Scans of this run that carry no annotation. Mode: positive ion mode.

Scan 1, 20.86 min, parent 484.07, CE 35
mz_values: [467.14,466.11,323.00,393.17,377.19,465.13,474.52,273.05,231.99,258.08,425.08,307.17,334.13,199.99,368.04,233.93,375.11,183.96,304.09,302.08,349.00,275.97,468.15,423.10,475.57,407.10,378.28,264.94,394.11,181.98,288.15,440.11,391.07,362.12,392.09,333.07]
intensity_values: [1000,832,582,504,343,311,269,256,250,231,226,225,172,154,144,142,120,116,114,105,91,87,86,86,85,82,75,69,65,64,63,55,54,54,51,49]

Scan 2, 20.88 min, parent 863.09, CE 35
mz_values: [845.40,844.50,735.60,748.33,798.58,749.20,843.73,846.39,827.70,691.53,841.71,799.54,781.99,819.31,628.16,826.91,826.20,693.58,808.99,820.27,692.61,747.12,694.59,842.60,828.61,594.64,734.57,759.38,762.99,736.58,654.71,780.94,729.07,817.38,835.27,580.80]
intensity_values: [1000,743,556,477,457,368,237,197,169,166,162,160,156,135,133,132,130,120,119,118,116,110,104,101,96,94,94,92,89,82,81,80,78,77,76,75]

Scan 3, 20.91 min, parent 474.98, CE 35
mz_values: [458.04,457.25,295.92,265.95,297.96,429.80,456.29,296.92,263.97,439.03,439.93,338.87,356.00,399.05,366.07,466.03,465.05,265.34,368.16]
intensity_values: [1000,334,220,185,114,84,66,58,52,42,34,32,29,26,25,23,23,22,20]

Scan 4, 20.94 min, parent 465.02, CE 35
mz_values: [445.06,447.02,455.32,448.03,446.32,456.20,189.01,430.17,256.05,429.25]
intensity_values: [1000,813,303,256,166,42,30,23,23,20]

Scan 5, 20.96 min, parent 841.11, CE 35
mz_values: [823.52,822.59,580.37,805.57,726.46,824.53,709.26,542.46,624.55,598.44,821.43,413.21,641.52,804.32,811.26,429.35,481.09,806.73,776.45,828.27,816.86,581.19,630.36,563.51,797.64,727.25,814.17,518.22,451.87,562.77,631.33,795.74,820.05,467.15,742.69,677.47]
intensity_values: [1000,781,383,350,345,295,294,289,265,241,232,214,210,197,190,163,160,151,144,128,128,125,124,124,110,109,108,107,104,102,97,87,86,82,81,81]

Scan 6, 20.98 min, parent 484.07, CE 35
mz_values: [467.14,393.02,466.12,323.07,377.07,465.27,425.07,232.01,273.09,199.96,307.12,474.47,258.05,334.03,184.04,375.12,367.98,234.15,304.01,406.95,349.11,468.24,276.01,423.16,288.07,378.12,302.11,394.08,475.31,336.09,265.03,182.00,391.33,373.96,366.13,272.43]
intensity_values: [1000,619,605,569,422,278,256,249,224,198,191,186,172,156,146,139,136,130,123,104,103,84,82,81,80,79,78,74,56,54,52,51,51,48,44,44]

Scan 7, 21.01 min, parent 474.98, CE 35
mz_values: [457.96,456.88,265.88,295.96,429.84,298.03,296.94,263.96,438.94,338.82,366.15,440.02,356.03]
intensity_values: [1000,259,217,193,126,111,50,44,44,44,33,25,25]

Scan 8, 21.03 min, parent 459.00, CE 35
mz_values: [382.98,352.08,338.92,442.07,441.25,250.03,401.05,331.01,280.99,231.96,440.36,350.02,449.44,384.12,349.01,266.04,364.95,400.14]
intensity_values: [1000,867,460,313,251,134,110,79,64,64,51,46,33,29,25,25,23,20]

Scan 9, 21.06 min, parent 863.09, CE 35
mz_values: [845.52,844.64,735.63,748.12,843.93,748.92,799.65,692.87,734.64,693.73,798.51,443.20,749.58,840.57,801.45,830.27,846.63,817.53,730.53,824.15,765.28,738.41,848.05,628.38,652.51,806.13,842.80,731.26,691.46,651.52,772.39,782.13,634.28,819.37,832.35,653.52]
intensity_values: [1000,613,342,340,297,292,219,207,187,180,176,169,145,141,139,120,115,112,109,106,105,105,104,99,96,96,90,86,85,85,85,84,81,77,74,73]

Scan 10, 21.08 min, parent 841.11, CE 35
mz_values: [823.45,822.56,580.41,824.41,563.28,726.33,709.40,624.54,481.36,821.42,299.03,797.55,598.37,820.55,581.49,429.19,691.29,641.61,355.17,353.12,786.08,753.80,542.24,499.19,535.26,742.78,796.25,776.54,452.47,562.42,727.03,464.03,785.11,712.36,736.33,805.52]
intensity_values: [1000,801,609,382,371,361,256,245,217,189,185,173,169,168,165,159,158,155,146,144,141,137,137,135,130,127,126,121,117,115,114,113,110,108,106,102]

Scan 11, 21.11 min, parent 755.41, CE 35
mz_values: [510.36,609.37,564.15,409.25,347.21,737.41,445.21,581.38,482.36,520.32,720.45,401.32,519.26,537.43,493.31,738.44,592.28,391.33,591.38,333.95,374.27,444.54,465.18,292.08,453.13,509.60,373.52,481.34,246.23,276.26,640.92,462.24,547.22,467.23,262.96,538.39]
intensity_values: [1000,441,398,356,349,294,284,231,217,166,159,159,140,137,136,134,129,118,103,101,99,98,88,87,86,83,82,82,75,67,62,60,58,52,52,52]

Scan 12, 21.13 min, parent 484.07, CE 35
mz_values: [467.12,323.07,466.11,377.05,393.18,273.10,231.96,425.07,465.22,200.11,307.14,257.93,368.12,334.11,392.48,184.01,234.10,375.13,474.16,423.04,288.10,276.06,304.11,407.01,302.20,474.88,349.05,378.23,468.17,182.05,333.21,394.31,336.30,274.11,390.98,156.04]
intensity_values: [1000,615,583,465,440,248,242,237,205,199,199,180,157,152,133,130,126,118,104,89,87,86,86,85,84,80,77,76,76,62,55,51,50,46,46,45]

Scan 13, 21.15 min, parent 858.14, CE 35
mz_values: [841.55,840.67,582.30,712.49,822.48,694.41,839.50,695.35,581.40,567.44]
intensity_values: [1000,571,55,49,39,36,27,25,22,22]

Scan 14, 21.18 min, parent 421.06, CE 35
mz_values: [210.04,404.01,403.00,178.08]
intensity_values: [1000,339,82,23]

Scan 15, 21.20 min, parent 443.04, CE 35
mz_values: [265.96,426.14,200.00,264.98,323.01,336.07,232.02,425.32,156.03,234.14,178.06,333.97,384.14]
intensity_values: [1000,416,354,290,156,122,94,93,55,38,28,26,25]

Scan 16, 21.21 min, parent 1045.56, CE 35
mz_values: [1027.67,1028.66,1015.69,1001.67,758.53,1009.65,521.23,997.68,741.50,1010.66,845.54,983.60,828.56,634.43,827.54,698.54,590.45,391.27,810.57,652.44,1011.65,504.21,932.69,489.45,573.40,740.58,539.33,503.22,980.62,497.37,584.46,359.23,566.42,749.45,408.40,680.45]
intensity_values: [1000,357,332,288,169,102,92,91,88,85,85,66,48,46,40,39,36,34,32,32,31,30,30,29,29,28,27,26,25,25,24,24,24,23,22,22]

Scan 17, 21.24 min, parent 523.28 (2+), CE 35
mz_values: [414.33,423.35,505.26,758.51,379.83,590.41,845.57,514.45,405.67,238.21,270.07,376.27,489.31,505.96,370.86,661.51,503.07]
intensity_values: [1000,320,295,241,159,125,118,89,74,68,45,42,41,38,28,26,23]

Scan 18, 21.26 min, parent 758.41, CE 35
mz_values: [741.50,740.57,513.45,714.51,698.61,739.87,480.28,723.50,722.48,566.43,567.44,514.44,497.37,584.43,724.46,696.58,680.45,359.14,365.15,434.28,549.32,270.07,728.48,601.34,697.75,489.29,548.39,479.13,383.15,521.36,661.57,602.39,710.49,590.57,681.57,573.37]
intensity_values: [1000,980,487,441,202,191,187,140,134,125,115,106,105,101,95,94,91,77,77,71,69,66,66,66,65,65,65,63,62,61,57,56,56,53,51,49]

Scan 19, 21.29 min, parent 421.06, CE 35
mz_values: [210.00,404.10,403.27,178.09]
intensity_values: [1000,314,100,23]

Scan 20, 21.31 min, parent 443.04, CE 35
mz_values: [265.99,426.10,200.03,264.98,323.02,336.16,231.97,425.25,156.01,178.09,234.09,333.95,384.05]
intensity_values: [1000,423,352,285,158,122,87,87,53,31,31,30,29]

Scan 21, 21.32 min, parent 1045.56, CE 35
mz_values: [1027.62,1028.64,1015.66,1001.70,758.50,1010.66,1009.67,845.57,997.68,741.64,521.28,983.58,827.53,828.57,634.38,698.56,391.24,652.27,489.38,810.54,573.43,566.44,590.47,740.88,1001.07,980.66,408.23,359.32,749.51,992.63,723.43,993.58,539.39,1011.69,584.38,503.36]
intensity_values: [1000,362,343,274,169,100,97,73,72,64,63,56,40,39,38,36,36,33,29,29,29,28,27,27,27,27,26,25,24,24,24,24,24,24,23,23]

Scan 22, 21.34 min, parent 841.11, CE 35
mz_values: [823.32,822.35,824.35,691.23,580.38,726.19,805.47,624.64,542.36,709.09,481.17,553.50,419.03,554.32,820.13,776.45,804.55,563.31,694.46,806.60,598.53,581.39,630.23,807.55,401.36,709.73,821.06,353.60,534.74,787.48,809.73,828.11,641.60,487.19,747.63,810.89]
intensity_values: [1000,682,613,434,390,337,300,295,276,273,271,208,206,199,194,180,175,168,150,146,146,139,139,131,127,118,115,115,115,114,107,106,105,101,101,100]

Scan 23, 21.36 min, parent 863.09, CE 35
mz_values: [845.48,844.43,798.66,443.25,748.85,846.51,652.45,842.41,735.54,748.04,734.83,826.64,749.50,651.15,693.46,442.17,819.64,780.71,802.59,814.52,595.29,849.09,445.30,694.79,841.00,736.69,731.50,692.45,716.50,799.59,732.23,853.31,763.44,592.28,726.20,797.25]
intensity_values: [1000,837,463,354,340,288,274,237,230,224,222,191,175,175,172,169,165,146,139,133,131,123,116,116,114,114,111,108,103,103,101,98,95,94,94,93]

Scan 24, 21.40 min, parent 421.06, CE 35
mz_values: [210.06,404.06,403.16]
intensity_values: [1000,238,75]

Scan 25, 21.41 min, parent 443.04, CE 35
mz_values: [266.00,426.06,200.03,265.00,323.05,336.14,231.97,425.07,155.97,234.10,178.03,333.97]
intensity_values: [1000,432,357,290,137,116,94,69,63,36,33,30]

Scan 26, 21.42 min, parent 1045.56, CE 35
mz_values: [1027.70,1028.75,1015.68,1001.60,758.47,741.53,1009.70,1010.62,997.67,845.57,1027.07,521.26,983.61,634.44,827.48,698.45,828.62,590.44,652.44,391.30,408.31,584.34,932.50,810.65,992.66,503.30,1011.70,749.51,497.42,489.28,680.53,740.60,967.71,993.66,566.43,980.61]
intensity_values: [1000,382,376,326,197,109,103,98,98,93,91,84,72,53,50,42,40,40,37,34,33,32,31,30,30,30,29,29,29,29,29,28,27,27,25,25]

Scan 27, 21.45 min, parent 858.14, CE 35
mz_values: [841.50,840.57,712.43,582.17,839.39,694.38,554.39,822.64,567.37,419.13]
intensity_values: [1000,467,51,38,35,29,27,27,24,23]

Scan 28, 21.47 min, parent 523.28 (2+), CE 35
mz_values: [414.30,423.40,505.33,758.49,379.86,590.41,845.60,514.51,414.96,238.19,504.71,506.05,376.26,503.13,405.23,405.91,460.17,270.08,489.34,661.51,370.83,759.53]
intensity_values: [1000,350,309,254,171,133,131,102,92,68,66,55,52,51,48,45,43,42,38,30,26,26]

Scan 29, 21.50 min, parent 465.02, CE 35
mz_values: [445.09,447.05,448.06]
intensity_values: [1000,210,64]

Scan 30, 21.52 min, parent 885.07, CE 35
mz_values: [513.39,867.38,865.11,866.40,463.92,465.03,445.24,613.28,684.31,674.63,868.73,612.36,496.39,683.33,779.46,600.19,864.18,761.44,339.20]
intensity_values: [1000,136,117,104,100,99,76,65,56,37,35,32,31,28,27,24,22,21,21]

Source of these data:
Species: Homo sapiens
Mass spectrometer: Thermo LTQ XL
Study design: In-gel proteomic characterization of pooled exercise-induced sweat to deepen coverage of the sweat protein content. Pooled sweat was separated on two SDS-PAGE gels with different loading (peptide-based vs protein-based), and gel slices were analysed.
Preparation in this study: Sweat pooled, frozen, lyophilized; SDS-PAGE in 2 gels (175 ug peptides or 2 ug protein), slices excised, in-gel digested, reversed-phase nanoLC-MS/MS (Easy-Spray PepMap) on LTQ XL.
Run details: material: sweat; fraction: gel slice G; method: gel loaded with 2ug_Protein; treatment: exercise on treadmill
Data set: The in-gel proteomic characterization of exercise-induced sweat - (part III)
